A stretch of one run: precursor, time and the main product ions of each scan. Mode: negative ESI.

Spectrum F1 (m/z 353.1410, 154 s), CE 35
353.1411,999
116.9279,572
100.9328,117
84.9381,110
99.9252,102
122.8528,87
131.8380,70

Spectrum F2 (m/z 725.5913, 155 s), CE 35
279.2337,999
294.3015,330
497.0270,298
172.8782,296
648.1936,278
561.8057,276
128.8765,273
541.7864,272
187.2146,265
117.8895,257
132.9072,230

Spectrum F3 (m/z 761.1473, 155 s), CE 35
225.0060,999
377.3442,682
238.8557,637
405.7146,626
161.8495,449
137.1378,445
103.9309,360
92.0349,320

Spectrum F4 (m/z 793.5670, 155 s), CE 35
747.5610,999
504.4148,214
522.4247,189
552.4365,89
151.0864,52
168.1130,49

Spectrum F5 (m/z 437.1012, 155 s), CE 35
437.1010,999
422.0775,364
421.0699,355
164.9261,16

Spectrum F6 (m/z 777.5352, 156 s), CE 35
733.5438,999
494.3941,231
476.3838,148
431.1040,84
376.8293,81
210.9039,81
611.5463,81
188.8431,77
316.0527,76
251.9032,75
198.9884,74
183.9344,66
117.8766,60

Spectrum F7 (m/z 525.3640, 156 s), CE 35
479.3590,999
241.1294,606
223.1190,402
281.2467,145
125.0969,86
445.4404,76
143.8495,51
175.8089,50
366.0058,46
301.2431,45
365.9416,44
299.0939,44
147.9804,43
347.0883,42
163.8248,42

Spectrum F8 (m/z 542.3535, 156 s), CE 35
158.9748,999
184.8248,578
110.9392,542
179.9876,497
114.0195,496

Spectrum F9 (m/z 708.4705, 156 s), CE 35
708.4755,999
663.4531,65
96.9601,39
179.8260,12
597.5425,10
337.0205,10
336.2585,10
153.1055,9
349.1717,9
302.2400,9
119.9390,9
248.1459,9

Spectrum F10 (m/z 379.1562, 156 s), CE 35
174.9551,999
146.9603,324
379.1568,217
242.9422,160
116.9280,59
244.0564,42
181.0489,41

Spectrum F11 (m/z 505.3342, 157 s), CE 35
441.1933,999
505.3330,437
164.9259,223
242.0552,107
448.6895,106
424.8098,104
333.7215,104
116.0564,104
201.2168,103
109.1485,101
150.8069,100
249.2307,99

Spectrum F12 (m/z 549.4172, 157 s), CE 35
549.4171,999
96.9594,53

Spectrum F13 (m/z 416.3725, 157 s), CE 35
84.0085,999
92.0500,505
370.2947,494
372.3256,487
291.2840,275
120.8877,253
300.0241,246
271.0446,239
279.2679,238
117.1009,232
232.9695,225
175.8759,220

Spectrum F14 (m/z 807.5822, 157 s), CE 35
761.5764,999
522.4254,381
504.4150,318
552.4363,194
130.0866,99
761.4180,94
223.0271,66
404.2232,57
688.9146,50
646.2877,49
368.0998,48
225.2497,46
207.8270,46
294.1847,46
199.1817,40

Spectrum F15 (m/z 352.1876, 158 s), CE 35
285.7688,999
186.1232,956
157.0159,939
168.8374,911

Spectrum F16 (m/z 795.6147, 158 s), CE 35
419.3514,999
749.5670,546
627.7517,120
221.8413,91
144.9224,80
129.0243,76

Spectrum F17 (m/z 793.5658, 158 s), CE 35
747.5594,999
504.4156,259
522.4243,164
552.4395,86
411.2598,52
168.1134,50
186.1241,49
622.3812,44

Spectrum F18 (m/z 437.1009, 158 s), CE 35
437.1010,999
422.0776,451
421.0698,450
164.9265,32
112.9845,27
299.8537,27
151.0621,25
232.9124,24
270.9591,24
220.2646,22
96.9283,20

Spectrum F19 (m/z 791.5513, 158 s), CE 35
745.5457,999
520.4106,235
502.3994,124
550.4201,124
151.0868,96
411.2580,54
338.6631,45
270.7553,43
269.8070,40

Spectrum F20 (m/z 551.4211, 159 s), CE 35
492.3438,999
197.7677,174
371.7398,170
492.3080,169
316.8455,160
125.0685,144
473.6817,140
338.0301,139
82.0249,137

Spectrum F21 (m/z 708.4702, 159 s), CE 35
708.4756,999
663.4537,65
96.9603,45
593.7362,11
242.0081,10
111.1192,10
468.2199,10
374.7144,9

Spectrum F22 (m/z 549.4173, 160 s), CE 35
549.4169,999
96.9594,72
487.4516,5
378.4203,5

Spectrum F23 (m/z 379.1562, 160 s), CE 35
174.9552,999
146.9604,391
242.9424,179
379.1549,118
332.1608,59
67.9122,57
213.0214,55
160.9459,49
169.1951,48
375.4557,48
300.6897,46

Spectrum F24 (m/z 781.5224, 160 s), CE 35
745.5467,999
781.5233,696
735.5590,675
520.4073,432
431.8014,206
416.5127,201
218.0861,164
143.0947,147
107.8707,101
96.9640,92
93.9388,76

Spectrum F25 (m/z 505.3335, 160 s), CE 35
96.9595,999
505.3347,228
223.1046,88

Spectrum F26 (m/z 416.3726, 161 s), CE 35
84.0085,999
370.2948,342
108.0053,253
64.9395,243

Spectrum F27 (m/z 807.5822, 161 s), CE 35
761.5759,999
522.4247,289
504.4150,282
552.4360,168
151.0865,71
168.1132,64
761.4167,56
165.0397,55
425.2766,55
223.0271,48
130.0867,45

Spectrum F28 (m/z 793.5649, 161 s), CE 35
747.5595,999
504.4136,260
522.4241,246
552.4356,120
776.2816,92
411.2575,84
730.5972,81
382.7293,80
495.3362,77
440.8667,75
304.2272,66
202.2324,64
121.9033,54

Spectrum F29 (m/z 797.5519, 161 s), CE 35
797.5508,999
761.5753,789
504.4174,310
522.4260,264
552.4328,114
151.0868,99
344.7709,96
334.7001,92
238.1393,92
177.9009,91
292.3274,91
353.0864,85
186.1244,75
130.0868,71
147.8831,60
89.0431,42

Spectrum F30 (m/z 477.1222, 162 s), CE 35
405.1697,999
441.1447,902
477.1223,524
88.1067,426
108.8577,352
425.4224,350
392.3685,349
402.1585,336
101.8559,309

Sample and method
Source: Homo sapiens
Instrument: Obitrap ID-X Tribrid
Clinical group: deceased body donor
Material: tibial bone
Decomposition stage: Skeletonised
Time: 834 days post-mortem
Method: HILIC, negative ESI, metabolomics
Dataset: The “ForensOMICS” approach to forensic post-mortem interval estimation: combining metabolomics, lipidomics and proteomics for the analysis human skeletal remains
